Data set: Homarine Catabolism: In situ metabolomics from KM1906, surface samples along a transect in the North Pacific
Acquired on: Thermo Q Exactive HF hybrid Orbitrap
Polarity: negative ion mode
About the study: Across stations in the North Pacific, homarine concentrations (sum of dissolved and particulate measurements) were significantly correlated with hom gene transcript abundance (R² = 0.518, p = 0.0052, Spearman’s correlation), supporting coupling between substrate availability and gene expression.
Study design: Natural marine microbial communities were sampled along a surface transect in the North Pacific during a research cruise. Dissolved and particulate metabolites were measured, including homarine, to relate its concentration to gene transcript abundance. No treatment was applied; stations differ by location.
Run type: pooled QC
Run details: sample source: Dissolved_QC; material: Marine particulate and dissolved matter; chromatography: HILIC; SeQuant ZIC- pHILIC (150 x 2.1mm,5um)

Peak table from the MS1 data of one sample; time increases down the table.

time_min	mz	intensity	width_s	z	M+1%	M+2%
0.05	224.038	2.6e5	7	-	-	-
0.05	211.281	2.4e5	4	-	-	-
0.05	212.873	2.4e5	4	-	-	-
0.05	91.980	1.5e5	4	-	-	-
0.05	135.035	1.4e5	8	-	-	-
0.09	68.013	2.0e5	4	-	-	-
0.09	92.024	1.7e5	9	-	-	-
0.09	99.008	1.4e5	9	-	-	-
0.11	61.017	1.9e5	5	-	-	-
0.11	122.967	1.6e5	8	-	-	-
0.11	98.024	1.5e5	29	-	-	-
0.11	157.051	7.0e4	7	-	-	-
0.11	62.984	6.7e4	9	-	-	-
0.11	173.957	5.8e4	5	-	-	-
0.12	313.931	2.6e5	7	-	-	-
0.12	154.942	2.2e5	8	-	-	-
0.12	156.940	1.1e5	8	-	-	-
0.12	122.024	1.0e5	4	-	-	-
0.12	128.938	8.6e4	5	-	-	-
0.14	118.917	2.3e5	15	-	-	-
0.14	117.091	1.6e5	90	-	-	-
0.14	93.018	5.7e4	8	-	-	-
0.15	159.011	5.7e4	11	-	-	-
0.20	298.914	9.2e4	51	-	-	-
0.20	227.364	8.2e4	7	-	-	-
0.20	120.056	8.1e4	5	-	-	-
0.20	99.019	5.6e4	9	-	-	-
0.20	152.035	4.7e4	6	-	-	-
0.22	212.017	1.5e5	32	-	-	-
0.22	158.126	8.2e4	21	-	-	-
0.22	283.630	5.4e4	11	-	-	-
0.23	136.891	4.8e4	6	-	-	-
0.25	72.008	8.6e4	18	-	-	-
0.25	128.034	5.8e4	27	-	-	-
0.25	116.959	5.7e4	16	-	-	-
0.28	242.176	1.6e5	87	-	-	-
0.28	181.991	6.3e4	16	-	-	-
0.28	74.990	5.3e4	12	-	-	-
0.30	249.977	9.0e4	84	-	-	-
0.30	138.943	5.9e4	53	-	-	-
